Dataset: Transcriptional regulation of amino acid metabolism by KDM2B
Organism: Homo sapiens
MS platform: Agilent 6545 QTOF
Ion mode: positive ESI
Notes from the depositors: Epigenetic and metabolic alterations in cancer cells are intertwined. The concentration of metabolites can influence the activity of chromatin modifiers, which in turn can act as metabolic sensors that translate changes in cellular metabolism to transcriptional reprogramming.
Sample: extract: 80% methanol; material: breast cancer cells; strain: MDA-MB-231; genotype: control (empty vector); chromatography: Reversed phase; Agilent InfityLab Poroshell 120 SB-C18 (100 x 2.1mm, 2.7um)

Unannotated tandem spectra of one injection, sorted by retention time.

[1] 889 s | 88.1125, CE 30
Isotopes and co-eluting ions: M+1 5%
70.066 999
72.999 130
69.948 87
56.050 57
60.082 52
69.071 45

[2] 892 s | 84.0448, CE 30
84.045 999
56.050 211
55.055 161
71.952 14
56.966 9

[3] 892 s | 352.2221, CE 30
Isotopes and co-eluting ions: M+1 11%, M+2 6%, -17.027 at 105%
247.171 999
219.174 176
248.173 85
97.065 38
123.080 36

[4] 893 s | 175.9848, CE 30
88.022 999
130.033 884
114.957 266
117.980 216
115.964 159
116.973 128
132.967 102
84.960 84
161.969 65
131.036 54

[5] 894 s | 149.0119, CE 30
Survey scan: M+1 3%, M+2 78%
84.960 999
87.939 131

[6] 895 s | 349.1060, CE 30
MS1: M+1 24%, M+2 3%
331.096 999
289.086 226
349.107 220
332.098 117
307.097 60
170.073 36

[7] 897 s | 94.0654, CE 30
94.066 999
61.029 72
67.055 59
53.039 23

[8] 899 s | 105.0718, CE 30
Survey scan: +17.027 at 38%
91.057 999
73.046 558
60.082 151
105.071 130
90.060 82
72.050 54

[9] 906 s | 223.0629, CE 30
107.049 999
223.063 250
57.071 173
149.059 105
207.033 71
121.066 49
163.111 33
108.053 32
209.011 31

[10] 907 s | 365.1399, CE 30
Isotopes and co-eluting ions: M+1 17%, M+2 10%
351.126 999
335.091 378
291.105 149
352.127 109
88.076 79
365.142 67
319.062 63
336.100 49
275.071 49
57.071 41

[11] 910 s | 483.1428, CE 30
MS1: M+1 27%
409.107 999
121.029 151
465.132 123
383.126 123
410.114 119
69.947 90
441.126 39
437.137 37

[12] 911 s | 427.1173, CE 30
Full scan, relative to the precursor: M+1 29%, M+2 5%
121.029 999
427.118 549
409.106 510
333.075 413
410.112 80
334.080 46
122.031 34

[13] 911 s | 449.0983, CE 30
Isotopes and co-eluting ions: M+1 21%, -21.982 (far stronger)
106.065 999
133.065 847
71.086 709
74.097 668
58.066 657
85.102 643
95.086 506
413.178 435
113.060 390
98.984 387

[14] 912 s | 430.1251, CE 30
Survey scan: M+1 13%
121.029 999
411.115 714
122.032 599
335.079 477
430.124 264
412.113 217
123.033 209
334.081 204
336.082 102
333.076 46

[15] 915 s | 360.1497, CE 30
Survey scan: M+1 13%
109.101 999
163.075 935
119.085 900
69.071 796
71.086 735
57.071 711
95.086 668
237.079 593
88.076 550
81.071 546

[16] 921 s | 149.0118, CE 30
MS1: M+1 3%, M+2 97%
121.029 999
84.960 857
65.039 157

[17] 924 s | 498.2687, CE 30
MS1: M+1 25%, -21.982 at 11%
107.049 999
203.054 874
323.112 836
149.059 476
57.071 134
70.079 99
175.061 87
324.117 74
205.123 71
83.050 55

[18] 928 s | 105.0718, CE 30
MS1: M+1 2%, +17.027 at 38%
91.057 999
73.046 576
60.082 225
105.072 156
90.060 112
72.050 53
72.938 51
53.039 50
58.066 47

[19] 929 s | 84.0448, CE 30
84.045 999
56.050 210
55.055 156
71.952 9
56.966 8

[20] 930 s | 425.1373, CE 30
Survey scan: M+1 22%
121.029 999
425.141 701
331.095 398
332.097 50
122.031 36

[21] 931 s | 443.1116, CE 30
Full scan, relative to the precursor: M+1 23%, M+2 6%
425.100 999
426.107 171
121.029 85
443.109 71

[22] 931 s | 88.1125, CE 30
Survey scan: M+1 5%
70.066 999
72.999 120
60.082 69
56.050 39
69.071 36
72.045 35
70.885 31

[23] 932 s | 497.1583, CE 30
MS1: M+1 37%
465.132 999
437.138 322
121.029 271
409.107 146
466.142 135
305.081 125
115.039 66
371.090 48
438.136 42
383.125 39

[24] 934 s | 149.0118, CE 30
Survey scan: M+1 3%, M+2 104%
84.961 999
121.029 214
133.098 147
130.065 143

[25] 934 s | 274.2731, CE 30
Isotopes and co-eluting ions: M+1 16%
274.273 999
109.102 89
95.086 56
71.086 56
57.071 52
123.117 51
83.086 47
81.071 46
256.264 43
97.102 42

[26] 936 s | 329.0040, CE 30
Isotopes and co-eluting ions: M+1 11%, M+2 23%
98.985 999
299.060 76
174.993 74
176.990 31

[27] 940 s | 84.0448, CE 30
84.045 999
56.050 210
55.055 173
56.966 10
68.933 7

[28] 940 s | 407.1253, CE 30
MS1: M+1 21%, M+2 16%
219.175 999
336.123 570
319.100 446
316.099 264
334.112 147
337.108 112
318.114 107
361.120 107
220.179 89
188.959 80

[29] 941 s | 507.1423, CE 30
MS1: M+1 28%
489.132 999
490.138 165
88.076 68
121.029 33
122.032 33
507.148 32
70.057 32
74.097 30

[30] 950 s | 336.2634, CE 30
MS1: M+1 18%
219.175 999
220.178 80

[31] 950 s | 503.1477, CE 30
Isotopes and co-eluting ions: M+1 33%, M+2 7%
121.029 999
503.153 602
409.106 433
410.112 53
122.032 31

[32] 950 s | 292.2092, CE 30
219.175 999
220.178 296

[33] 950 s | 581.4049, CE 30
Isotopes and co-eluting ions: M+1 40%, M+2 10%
219.175 999
220.178 62

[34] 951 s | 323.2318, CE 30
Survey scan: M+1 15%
219.175 999
220.178 104

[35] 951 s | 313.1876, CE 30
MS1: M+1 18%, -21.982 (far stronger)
313.188 999
91.055 929
149.023 431
299.061 212
241.157 88
57.071 46
300.064 38
281.051 34
83.086 34
92.058 30

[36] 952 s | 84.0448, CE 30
84.045 999
56.050 220
55.055 140
63.066 8

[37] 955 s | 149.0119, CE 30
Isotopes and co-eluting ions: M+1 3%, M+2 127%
84.960 999
121.029 628
105.034 175
55.994 148
72.082 147
121.866 133

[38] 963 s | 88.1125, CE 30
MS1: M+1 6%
88.113 999
70.066 235
72.999 24
60.082 20
56.050 12
55.055 12
69.071 8

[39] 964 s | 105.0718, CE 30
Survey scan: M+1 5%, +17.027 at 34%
91.057 999
73.046 597
60.082 303
70.887 82
90.060 58
58.066 49
72.050 38

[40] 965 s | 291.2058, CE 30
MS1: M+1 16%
219.175 999
220.178 60

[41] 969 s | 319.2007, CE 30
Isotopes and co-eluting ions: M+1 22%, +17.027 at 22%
219.175 999
220.178 77

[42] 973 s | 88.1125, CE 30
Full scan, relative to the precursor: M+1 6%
70.066 999
72.999 117
60.082 99
55.055 65
56.050 41

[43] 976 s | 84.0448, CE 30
84.045 999
56.050 213
55.055 143
69.940 46

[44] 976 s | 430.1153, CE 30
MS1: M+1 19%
123.025 999
411.100 491
412.105 243
333.075 125
430.115 116
124.027 98
71.086 46
57.071 42
334.081 36
398.385 33

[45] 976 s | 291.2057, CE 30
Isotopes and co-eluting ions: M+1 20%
219.175 999
220.179 64
57.071 32

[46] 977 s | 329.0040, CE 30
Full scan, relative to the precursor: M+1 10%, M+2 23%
98.984 999
174.993 70
299.061 36
176.990 36
72.082 35
95.086 32

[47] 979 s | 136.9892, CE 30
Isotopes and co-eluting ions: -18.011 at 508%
91.054 999
95.085 673

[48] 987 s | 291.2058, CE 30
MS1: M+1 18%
219.175 999
220.179 61
57.071 55
237.221 43
71.086 40
83.086 36
109.101 34
139.111 33
89.060 31
85.102 30

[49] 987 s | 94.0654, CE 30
94.066 999
61.029 27
67.055 27
53.039 24
91.054 18
65.009 17

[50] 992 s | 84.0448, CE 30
84.045 999
56.050 234
55.055 185
71.953 13

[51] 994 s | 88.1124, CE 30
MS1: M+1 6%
88.113 999
70.066 242
55.055 42
72.999 32
60.082 21
56.050 11
69.071 11

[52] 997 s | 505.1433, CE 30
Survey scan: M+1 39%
121.029 999
505.150 721
411.099 412
123.025 249
412.104 61
122.032 36

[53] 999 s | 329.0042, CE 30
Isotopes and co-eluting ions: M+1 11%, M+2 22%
98.984 999
187.112 348
174.993 94
269.190 54
57.071 37
95.086 36
176.990 33
302.140 33
123.117 32
227.144 31

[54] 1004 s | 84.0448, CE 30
84.045 999
56.050 206
55.055 133
53.039 11
66.882 9

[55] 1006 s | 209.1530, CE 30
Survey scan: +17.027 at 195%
209.153 999
81.071 749
95.086 740
173.133 545
191.143 360
69.071 312
163.966 290
107.086 289
93.071 279
149.134 277

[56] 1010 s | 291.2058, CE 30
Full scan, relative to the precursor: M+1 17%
219.175 999
220.179 68
121.029 39
57.071 38
242.248 37

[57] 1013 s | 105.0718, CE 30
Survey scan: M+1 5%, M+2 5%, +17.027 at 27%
91.057 999
73.046 589
60.082 382
58.066 46
90.060 46

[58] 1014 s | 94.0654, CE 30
94.066 999
67.055 45
61.029 42
53.039 31
91.055 21

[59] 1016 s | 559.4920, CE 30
377.289 999
433.357 790
156.999 244
378.292 142
489.420 127
434.359 126
181.070 104
237.134 96
391.306 95
375.273 72

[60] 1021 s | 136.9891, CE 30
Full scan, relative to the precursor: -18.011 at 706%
95.086 999
93.078 878
109.012 744

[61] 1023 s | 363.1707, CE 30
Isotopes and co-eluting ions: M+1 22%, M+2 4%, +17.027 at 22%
251.045 999
237.134 77
252.052 64
293.199 30
253.129 30

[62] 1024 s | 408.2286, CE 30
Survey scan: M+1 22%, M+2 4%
251.045 999
85.065 69
149.023 57
252.051 54
71.086 41
69.071 38
57.071 37
267.043 37
109.101 32
95.086 31

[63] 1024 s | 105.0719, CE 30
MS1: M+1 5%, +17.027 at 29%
91.057 999
73.046 682
60.082 554
69.969 150
72.050 67
90.060 49
58.066 37
93.981 34

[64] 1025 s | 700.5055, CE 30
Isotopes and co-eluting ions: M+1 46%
251.046 999
252.052 72

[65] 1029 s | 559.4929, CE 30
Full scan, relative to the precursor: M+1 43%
377.289 999
433.357 793
156.999 236
378.292 132
181.070 117
489.420 115
434.351 112
197.065 81
391.306 78
237.134 76

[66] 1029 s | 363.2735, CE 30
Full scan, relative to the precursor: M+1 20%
251.045 999
237.134 861
253.129 408
293.198 393
181.070 276
197.067 219
235.118 186
109.032 99
252.052 78
238.135 75

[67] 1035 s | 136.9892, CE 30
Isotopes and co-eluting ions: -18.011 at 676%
69.832 999
105.224 122
50.630 121
88.376 112
109.433 106

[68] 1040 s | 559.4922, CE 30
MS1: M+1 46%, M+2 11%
377.289 999
433.357 739
156.997 194
378.292 126
489.418 111
434.351 110
181.071 100
391.305 82
197.065 80
237.135 78

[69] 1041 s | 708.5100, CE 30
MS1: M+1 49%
495.262 999
551.328 841
467.317 429
607.393 297
184.074 189
523.387 174
496.268 165
552.335 151
411.256 139
521.372 138

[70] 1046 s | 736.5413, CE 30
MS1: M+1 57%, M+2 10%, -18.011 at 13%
74.097 999

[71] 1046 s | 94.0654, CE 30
94.066 999
67.055 45
53.039 30
72.967 20
91.054 18

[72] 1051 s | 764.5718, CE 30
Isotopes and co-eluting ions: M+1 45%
102.129 999
103.131 37

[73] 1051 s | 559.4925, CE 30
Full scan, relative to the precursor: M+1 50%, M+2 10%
377.289 999
433.356 760
156.998 199
378.292 126
489.418 117
434.359 113
181.070 97
197.065 84
391.306 82
375.274 71

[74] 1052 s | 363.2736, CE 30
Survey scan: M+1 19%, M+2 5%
237.134 999
253.129 442
293.198 414
181.070 324
197.067 256
235.117 205
238.135 101
251.045 82
219.122 76
275.187 68

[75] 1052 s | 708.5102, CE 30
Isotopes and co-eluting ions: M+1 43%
495.262 999
551.327 846
607.389 286
496.267 174
467.317 168
552.334 168
439.208 131
523.387 92
184.074 71
411.258 60

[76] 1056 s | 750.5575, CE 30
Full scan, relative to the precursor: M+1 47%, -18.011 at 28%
88.113 999
495.264 39
551.327 36

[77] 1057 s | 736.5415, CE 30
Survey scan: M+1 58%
74.097 999

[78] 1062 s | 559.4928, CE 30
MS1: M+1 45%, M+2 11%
377.289 999
433.356 818
156.998 213
489.417 137
378.292 128
434.359 125
181.071 111
197.065 94
391.306 90
237.135 80

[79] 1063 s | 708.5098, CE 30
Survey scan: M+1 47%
495.262 999
551.327 828
607.389 285
496.267 160
467.316 155
552.335 154
439.200 110
523.386 66
411.258 57
608.400 56

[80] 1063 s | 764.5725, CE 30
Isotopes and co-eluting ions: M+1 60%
102.129 999

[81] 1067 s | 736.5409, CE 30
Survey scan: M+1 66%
74.097 999

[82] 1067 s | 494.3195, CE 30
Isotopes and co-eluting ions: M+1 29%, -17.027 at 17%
365.169 999
309.107 626
383.139 375
439.199 336
74.097 247
57.071 165
253.041 165
327.081 138
366.170 107
359.026 74

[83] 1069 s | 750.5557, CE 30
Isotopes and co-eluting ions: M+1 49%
88.113 999
495.262 41
551.328 31

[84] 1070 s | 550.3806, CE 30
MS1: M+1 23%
74.097 999
439.207 276
495.261 210
383.139 113
57.071 48
109.101 34

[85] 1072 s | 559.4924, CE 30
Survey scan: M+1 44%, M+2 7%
377.289 999
433.356 790
156.998 224
378.292 139
489.418 129
434.359 128
181.071 119
391.305 95
237.135 95
197.065 90

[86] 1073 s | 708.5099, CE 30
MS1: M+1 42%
495.263 999
551.329 810
467.317 447
607.392 304
523.388 182
552.336 178
496.267 166
411.258 146
521.371 131
439.199 113

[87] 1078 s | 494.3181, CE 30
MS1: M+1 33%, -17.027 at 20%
365.168 999
309.107 582
364.177 245
74.097 220
57.071 152
253.042 150
383.140 129
363.171 108
439.199 103
366.170 102

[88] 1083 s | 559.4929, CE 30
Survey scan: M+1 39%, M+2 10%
377.289 999
433.356 809
156.998 230
489.418 124
378.292 121
434.359 120
181.071 108
391.306 91
237.135 81
197.065 79

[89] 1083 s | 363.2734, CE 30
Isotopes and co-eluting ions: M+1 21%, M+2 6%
237.134 999
253.129 479
293.198 439
181.070 331
251.046 270
197.065 242
235.118 223
307.107 111
238.135 95
219.123 78

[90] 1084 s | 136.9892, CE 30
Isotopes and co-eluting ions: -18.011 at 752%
97.047 999
122.939 942

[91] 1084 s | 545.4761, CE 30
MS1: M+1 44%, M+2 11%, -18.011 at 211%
377.289 999
433.357 723
156.999 222
378.292 127
434.354 117
181.070 105
489.420 98
391.307 91
197.067 89
375.275 71

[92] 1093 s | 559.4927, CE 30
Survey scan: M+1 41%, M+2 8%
377.289 999
433.356 803
156.999 229
489.418 134
378.292 131
434.359 115
181.070 115
197.065 82
391.305 81
237.134 79

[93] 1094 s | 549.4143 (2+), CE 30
89.060 999
133.086 834
419.339 429
363.276 357
177.113 309
117.092 232
420.344 173
85.102 172
115.112 149
87.045 145

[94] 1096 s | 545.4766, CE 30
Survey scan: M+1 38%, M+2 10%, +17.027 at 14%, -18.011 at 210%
377.289 999
433.357 805
156.999 231
378.293 123
489.417 122
434.353 116
181.070 99
363.276 97
391.305 80
197.067 78

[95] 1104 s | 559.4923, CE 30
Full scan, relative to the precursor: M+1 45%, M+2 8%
377.289 999
433.357 765
156.998 226
378.292 154
434.360 133
489.419 122
181.071 111
237.135 96
391.305 91
197.065 83

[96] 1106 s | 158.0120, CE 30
84.960 999
72.045 92
102.971 79
125.986 51
73.040 41
114.055 41
102.092 34

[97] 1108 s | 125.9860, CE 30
84.960 999
71.303 93
102.971 64
60.276 46
94.426 45
52.224 34

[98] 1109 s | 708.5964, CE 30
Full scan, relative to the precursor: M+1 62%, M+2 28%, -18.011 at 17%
467.317 999
523.388 468
521.370 387
411.257 303
69.890 232
468.324 228
465.313 205
409.247 170
672.559 139
495.262 112

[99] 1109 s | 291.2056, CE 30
219.174 999
84.960 147
95.086 58
121.029 56
220.175 53
249.185 47
57.070 41
109.101 36
169.087 36

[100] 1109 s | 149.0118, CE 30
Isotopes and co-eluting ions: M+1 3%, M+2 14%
84.960 999
56.493 149
101.664 140
136.331 136
